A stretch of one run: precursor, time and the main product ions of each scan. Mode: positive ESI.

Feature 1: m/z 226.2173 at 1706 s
166.094 (999), 167.148 (841), 100.140 (766), 86.098 (717), 141.125 (415), 168.181 (296), 123.130 (182), 169.121 (98), 155.200 (82), 140.140 (73), 184.230 (67), 126.161 (42), 152.195 (24), 180.173 (24), 143.145 (21)

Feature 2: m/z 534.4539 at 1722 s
517.500 (999), 385.245 (940), 516.526 (902), 476.340 (685), 477.265 (459), 474.506 (401), 475.272 (378), 499.245 (326), 461.328 (291), 384.280 (267), 449.247 (243), 186.122 (237), 473.470 (212), 351.294 (194), 329.167 (187), 450.119 (181), 471.055 (180), 377.332 (171), 525.527 (153), 404.670 (147), 436.306 (145), 360.148 (131), 493.234 (129), 211.181 (129), 489.276 (127), 185.194 (126), 490.337 (125), 447.549 (124), 446.433 (124), 343.279 (123), 365.146 (114), 349.032 (111), 347.266 (108), 373.304 (108), 492.251 (104), 392.229 (102)

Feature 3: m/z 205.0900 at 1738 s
149.019 (999), 187.234 (153), 145.088 (147), 146.888 (139), 164.092 (136), 135.128 (63), 123.058 (51), 201.083 (44), 161.149 (41)

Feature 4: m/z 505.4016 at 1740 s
497.138 (999), 487.274 (878), 447.278 (731), 488.250 (678), 445.236 (549), 446.428 (403), 421.142 (326), 417.272 (307), 469.277 (284), 419.947 (247), 311.253 (200), 499.460 (199), 389.331 (195), 355.101 (188), 329.163 (172), 461.351 (171), 237.164 (130), 393.213 (128), 235.063 (128), 375.370 (120), 355.972 (119), 387.279 (118), 428.279 (109), 225.278 (107), 219.139 (96), 448.336 (95), 339.099 (94), 423.241 (92), 369.403 (90), 320.169 (86), 269.053 (85), 443.173 (85), 463.233 (82), 379.172 (82), 411.152 (79), 357.214 (78)

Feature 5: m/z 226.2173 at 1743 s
166.073 (999), 100.107 (639), 167.150 (617), 86.103 (538), 141.138 (340), 150.113 (187), 208.186 (120), 123.166 (96), 184.217 (66), 209.217 (64), 127.159 (57), 169.140 (48), 126.151 (30), 185.103 (25), 99.099 (25), 143.076 (24), 165.144 (23)

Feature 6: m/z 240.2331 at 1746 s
181.177 (999), 100.137 (914), 180.106 (512), 164.179 (265), 223.174 (168), 222.162 (157), 86.091 (133), 183.176 (121), 182.206 (108), 123.094 (106), 169.213 (55), 140.133 (52), 198.253 (51), 194.205 (51), 137.176 (36), 179.143 (33), 196.115 (24)

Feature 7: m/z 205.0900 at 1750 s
149.006 (999), 187.195 (279), 145.086 (140), 163.968 (86), 146.976 (74), 159.128 (67), 188.124 (53), 123.089 (36), 161.149 (35), 133.041 (33), 137.008 (32), 161.875 (20)

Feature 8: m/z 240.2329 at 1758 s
181.195 (999), 180.104 (511), 223.259 (168), 222.180 (152), 154.180 (108), 198.170 (81), 123.143 (67), 179.184 (59), 152.164 (47), 136.119 (44), 196.226 (38), 168.190 (38), 142.143 (28)

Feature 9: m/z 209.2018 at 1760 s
182.180 (999), 152.125 (786), 191.072 (726), 149.129 (645), 139.114 (568), 192.239 (506), 124.085 (396), 167.134 (285), 151.155 (118), 166.168 (108), 125.071 (49)

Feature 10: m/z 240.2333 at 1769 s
181.196 (999), 180.139 (451), 141.161 (267), 164.185 (254), 222.142 (161), 223.187 (160), 182.215 (149), 183.216 (53), 124.128 (50), 83.105 (38), 140.158 (30), 179.116 (29), 212.181 (25), 138.129 (25)

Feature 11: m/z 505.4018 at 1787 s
496.853 (999), 487.531 (634), 447.244 (613), 488.422 (425), 445.156 (332), 446.308 (257), 417.205 (222), 497.543 (201), 421.083 (185), 420.026 (121), 423.196 (121), 469.152 (107), 299.191 (105), 342.897 (105), 437.172 (101), 448.233 (92), 399.118 (91), 459.347 (89), 389.277 (86), 388.121 (85), 461.285 (82), 209.090 (78), 464.160 (72), 428.371 (68), 405.452 (66), 357.032 (61), 387.157 (60), 355.243 (60), 307.179 (56), 329.350 (54), 433.188 (52), 351.253 (51), 468.039 (51), 253.032 (50), 355.927 (48), 295.889 (46)

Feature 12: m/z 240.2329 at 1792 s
100.130 (999), 181.181 (851), 180.151 (507), 164.121 (282), 141.163 (272), 223.256 (192), 222.163 (188), 182.204 (109), 123.166 (91), 198.248 (83), 136.137 (60), 183.198 (52), 179.125 (38), 196.154 (33), 124.128 (27)

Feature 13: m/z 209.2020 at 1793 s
191.039 (999), 152.185 (673), 192.188 (598), 149.088 (462), 124.122 (461), 167.145 (303), 153.181 (169), 166.165 (136), 138.180 (115), 168.156 (43)

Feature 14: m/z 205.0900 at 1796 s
148.953 (999), 163.200 (208), 187.177 (194), 164.041 (182), 177.143 (138), 144.934 (102), 147.098 (102), 121.147 (78), 161.058 (65), 159.134 (53), 124.922 (52), 104.001 (44), 188.128 (44), 146.116 (35), 117.999 (33), 135.144 (30), 147.924 (21), 113.038 (20)

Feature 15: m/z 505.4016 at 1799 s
497.159 (999), 487.417 (576), 447.323 (453), 445.294 (401), 488.348 (290), 421.079 (193), 486.527 (133), 443.219 (128), 446.690 (115), 361.131 (111), 423.226 (106), 420.173 (101), 373.131 (98), 469.185 (96), 407.186 (86), 348.248 (73), 387.379 (71), 268.932 (70), 253.007 (67), 429.269 (66), 325.141 (64), 319.082 (62), 356.295 (59), 448.261 (58), 323.099 (55), 263.034 (53), 285.044 (52), 292.168 (47), 437.949 (47), 428.307 (46), 355.142 (44), 299.371 (43), 385.258 (42), 333.186 (42), 463.308 (42), 418.238 (41)

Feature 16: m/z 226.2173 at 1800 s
166.090 (999), 141.134 (327), 209.245 (112), 208.237 (82), 180.186 (31), 126.131 (23)

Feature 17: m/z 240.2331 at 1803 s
181.154 (999), 100.093 (938), 180.102 (543), 141.108 (296), 164.108 (267), 223.244 (226), 182.122 (185), 86.078 (182), 154.192 (119), 222.189 (100), 123.156 (86), 183.119 (86), 198.104 (75), 194.228 (67), 169.202 (64), 166.217 (48), 136.154 (46), 140.181 (36), 179.199 (31), 212.199 (27)

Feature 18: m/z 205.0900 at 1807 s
149.106 (999), 187.211 (360), 164.077 (293), 163.111 (125), 147.108 (119), 144.865 (95), 177.137 (89), 109.130 (79), 159.165 (54), 97.023 (31), 175.980 (28), 175.202 (21)

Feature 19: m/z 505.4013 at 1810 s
496.843 (999), 497.518 (521), 487.302 (513), 488.358 (502), 445.341 (373), 447.217 (364), 421.066 (263), 356.091 (160), 448.128 (142), 469.218 (137), 387.089 (133), 423.121 (127), 253.208 (122), 431.208 (117), 446.177 (117), 461.140 (116), 373.151 (95), 470.186 (95), 377.269 (72), 221.132 (62), 347.127 (60), 489.418 (60), 389.847 (59), 335.281 (57), 459.212 (54), 375.212 (54), 301.216 (54), 388.300 (54), 321.312 (50), 303.212 (49), 255.152 (49), 355.146 (48), 463.522 (48), 399.338 (45), 345.205 (44), 344.306 (44)

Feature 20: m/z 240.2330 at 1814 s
181.197 (999), 180.138 (650), 141.127 (320), 223.213 (247), 222.241 (214), 182.224 (175), 154.161 (127), 169.205 (99), 183.156 (63), 124.152 (33), 208.251 (30)

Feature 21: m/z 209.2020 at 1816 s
182.170 (999), 152.200 (860), 191.168 (793), 139.069 (701), 148.968 (586), 192.142 (509), 167.110 (334), 124.167 (242), 100.042 (188), 173.225 (74), 206.148 (55)

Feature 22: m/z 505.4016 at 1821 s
496.755 (999), 487.418 (942), 445.203 (631), 488.302 (555), 447.221 (465), 497.414 (314), 446.046 (297), 421.127 (293), 486.790 (211), 420.301 (197), 448.237 (188), 299.173 (184), 463.428 (181), 405.059 (154), 377.329 (148), 423.021 (138), 464.155 (137), 321.269 (129), 355.111 (120), 351.089 (118), 387.266 (117), 444.325 (117), 443.342 (112), 400.024 (108), 431.211 (102), 253.173 (101), 240.999 (100), 356.047 (100), 244.977 (98), 484.776 (98), 226.936 (95), 385.339 (93), 417.382 (90), 406.940 (89), 156.916 (88), 393.102 (83)

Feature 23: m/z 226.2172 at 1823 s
166.102 (999), 100.069 (664), 167.159 (475), 86.120 (472), 141.106 (324), 168.188 (162), 123.134 (114), 208.132 (97), 72.100 (57), 209.219 (49), 184.234 (42), 127.162 (34), 140.112 (30), 165.207 (26), 155.149 (24), 154.197 (24), 151.940 (23), 126.055 (22), 180.199 (20)

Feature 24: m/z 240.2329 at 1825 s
181.200 (999), 100.126 (788), 180.124 (533), 164.172 (245), 223.140 (235), 141.079 (194), 86.114 (157), 222.108 (127), 182.224 (123), 169.159 (71), 194.214 (71), 155.190 (59), 198.108 (59), 136.141 (47), 183.169 (42), 152.046 (37), 179.103 (33), 208.188 (24)

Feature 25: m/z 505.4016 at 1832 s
496.863 (999), 487.336 (501), 445.283 (491), 488.357 (450), 446.091 (292), 447.274 (265), 497.495 (259), 420.996 (155), 448.422 (146), 355.249 (125), 443.211 (122), 387.249 (89), 253.110 (84), 388.408 (68), 393.349 (66), 362.710 (62), 463.147 (60), 289.040 (58), 420.024 (57), 356.017 (55), 417.460 (54), 431.377 (53), 372.003 (50), 477.482 (49), 430.512 (47), 369.276 (47), 475.088 (46), 428.220 (45), 331.048 (45), 282.971 (44), 348.295 (43), 375.385 (42), 464.151 (42), 247.060 (42), 461.480 (40), 434.322 (39)

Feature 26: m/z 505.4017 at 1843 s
496.828 (999), 487.335 (595), 447.200 (575), 445.067 (493), 446.012 (346), 417.289 (292), 488.271 (245), 421.171 (242), 497.556 (240), 431.188 (157), 389.251 (143), 253.097 (140), 461.354 (135), 391.258 (134), 469.220 (134), 420.375 (127), 464.205 (121), 428.230 (121), 387.210 (117), 419.661 (114), 271.215 (98), 429.294 (92), 285.138 (85), 423.127 (84), 322.189 (82), 347.419 (80), 241.021 (77), 250.916 (77), 329.306 (76), 405.322 (74), 317.977 (72), 335.050 (71), 348.424 (71), 311.330 (68), 449.345 (67), 460.310 (64)

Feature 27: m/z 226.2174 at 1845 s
166.121 (999), 100.088 (620), 86.082 (537), 167.137 (528), 141.107 (359), 168.165 (163), 150.163 (141), 208.241 (129), 123.157 (112), 209.127 (98), 169.201 (77), 72.082 (61), 126.156 (46), 180.106 (39), 155.198 (31)

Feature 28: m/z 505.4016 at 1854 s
505.407 (999), 496.874 (236), 487.448 (207), 445.132 (158), 447.195 (143), 488.388 (130), 420.858 (110), 497.486 (95), 446.061 (55), 429.354 (44), 283.166 (39), 462.183 (39), 375.274 (37), 437.189 (35), 387.359 (34), 253.110 (31), 343.175 (30), 434.237 (29), 448.210 (27), 458.419 (27), 121.162 (27), 461.376 (27), 423.148 (26), 417.224 (26), 388.250 (26), 356.957 (26), 467.450 (25), 297.124 (24), 384.310 (22), 469.455 (21), 331.219 (21), 399.322 (21), 307.236 (21), 369.090 (21), 243.172 (21), 221.175 (20)

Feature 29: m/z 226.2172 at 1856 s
166.102 (999), 100.105 (674), 167.186 (656), 141.176 (305), 150.124 (194), 208.259 (115), 123.161 (98), 209.200 (70), 169.166 (61), 127.126 (36), 165.146 (33), 143.191 (26), 114.108 (24)

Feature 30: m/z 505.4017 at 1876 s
496.769 (999), 447.218 (473), 487.329 (390), 488.242 (364), 445.162 (318), 417.275 (215), 497.438 (210), 421.069 (169), 446.266 (145), 419.993 (145), 377.135 (144), 469.192 (141), 423.008 (130), 329.239 (123), 464.279 (122), 429.340 (115), 475.296 (114), 459.226 (105), 470.214 (104), 448.055 (103), 448.953 (93), 437.238 (90), 375.331 (85), 335.203 (82), 387.163 (80), 443.743 (77), 313.211 (74), 286.887 (72), 255.078 (72), 153.193 (68), 461.450 (64), 428.250 (62), 292.991 (61), 406.676 (59), 355.156 (59), 330.192 (59)

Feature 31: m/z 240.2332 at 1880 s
181.180 (999), 100.126 (896), 180.063 (553), 141.173 (257), 164.197 (243), 222.110 (177), 182.224 (136), 223.279 (128), 154.192 (119), 136.099 (97), 123.091 (86), 198.168 (50), 169.197 (41), 152.039 (40), 72.094 (34), 143.180 (31), 166.211 (29)

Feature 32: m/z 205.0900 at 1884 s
149.016 (999), 164.082 (319), 187.235 (219), 163.115 (168), 147.069 (159), 145.130 (122), 169.939 (67), 177.195 (51), 188.217 (48), 131.119 (41), 121.083 (21), 169.199 (21)

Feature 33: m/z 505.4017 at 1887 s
496.977 (999), 487.384 (485), 447.238 (322), 488.305 (244), 445.214 (226), 420.716 (215), 463.026 (181), 446.150 (151), 421.497 (110), 417.331 (106), 405.405 (91), 419.270 (82), 355.026 (78), 377.461 (75), 461.133 (74), 431.187 (72), 345.171 (68), 359.841 (67), 386.333 (63), 355.918 (56), 387.223 (53), 443.392 (52), 403.366 (51), 360.930 (50), 181.181 (47), 423.885 (46), 432.280 (43), 393.394 (41), 347.299 (41), 460.432 (40), 442.171 (39), 387.950 (38), 271.233 (38), 412.219 (38), 338.148 (38), 349.431 (38)

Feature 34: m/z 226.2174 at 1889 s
166.075 (999), 100.132 (624), 167.211 (547), 141.110 (354), 123.118 (127), 150.104 (111), 208.246 (104), 184.222 (87), 164.991 (80), 209.210 (80), 169.199 (48), 140.176 (29), 154.160 (27), 127.139 (26)

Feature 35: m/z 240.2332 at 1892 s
240.236 (999), 181.144 (191), 100.106 (171), 180.085 (114), 164.169 (53), 223.233 (35), 182.197 (31), 222.203 (26), 154.162 (24), 123.159 (18), 169.182 (15), 198.218 (14), 168.181 (10), 136.179 (9), 194.234 (6), 179.091 (5), 150.082 (5)

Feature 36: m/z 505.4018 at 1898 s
496.916 (999), 487.315 (660), 447.190 (440), 488.392 (306), 421.074 (223), 445.095 (203), 497.526 (201), 446.114 (184), 459.415 (118), 448.325 (113), 387.267 (102), 355.288 (100), 461.471 (99), 389.151 (92), 470.165 (80), 420.095 (74), 443.385 (71), 329.690 (69), 345.274 (67), 319.250 (66), 410.169 (64), 437.194 (61), 417.296 (60), 253.285 (59), 463.239 (56), 423.260 (55), 460.190 (55), 381.284 (54), 469.154 (54), 235.198 (53), 431.356 (50), 347.050 (50), 247.313 (49), 364.387 (49), 327.226 (49), 255.200 (44)

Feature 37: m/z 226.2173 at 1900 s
166.091 (999), 86.122 (600), 167.174 (551), 141.112 (308), 208.184 (161), 168.184 (156), 150.134 (137), 209.197 (125), 123.151 (94), 165.190 (80), 184.168 (41), 180.205 (38), 127.155 (32), 124.156 (21)

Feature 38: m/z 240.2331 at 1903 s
181.187 (999), 180.224 (660), 141.184 (238), 164.126 (211), 223.199 (193), 222.119 (171), 198.236 (122), 182.237 (121), 140.084 (65), 194.171 (65), 169.170 (58), 183.189 (48), 136.158 (41), 179.176 (39), 150.111 (31), 124.095 (27), 114.137 (27)

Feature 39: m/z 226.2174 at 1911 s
166.085 (999), 100.065 (665), 167.159 (540), 141.084 (330), 150.141 (189), 168.219 (160), 208.215 (135), 123.119 (106), 184.147 (88), 209.154 (86), 169.179 (58), 180.190 (36), 155.079 (32), 136.150 (27)

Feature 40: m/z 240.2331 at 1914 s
100.138 (999), 181.210 (837), 180.128 (502), 164.123 (246), 223.263 (181), 222.188 (176), 154.173 (102), 168.180 (51), 194.161 (38), 136.106 (35), 100.855 (24)

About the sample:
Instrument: LTQ Velos ETD
Run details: method: lipidomics LC-MS/MS positive mode; run type: blank
Project: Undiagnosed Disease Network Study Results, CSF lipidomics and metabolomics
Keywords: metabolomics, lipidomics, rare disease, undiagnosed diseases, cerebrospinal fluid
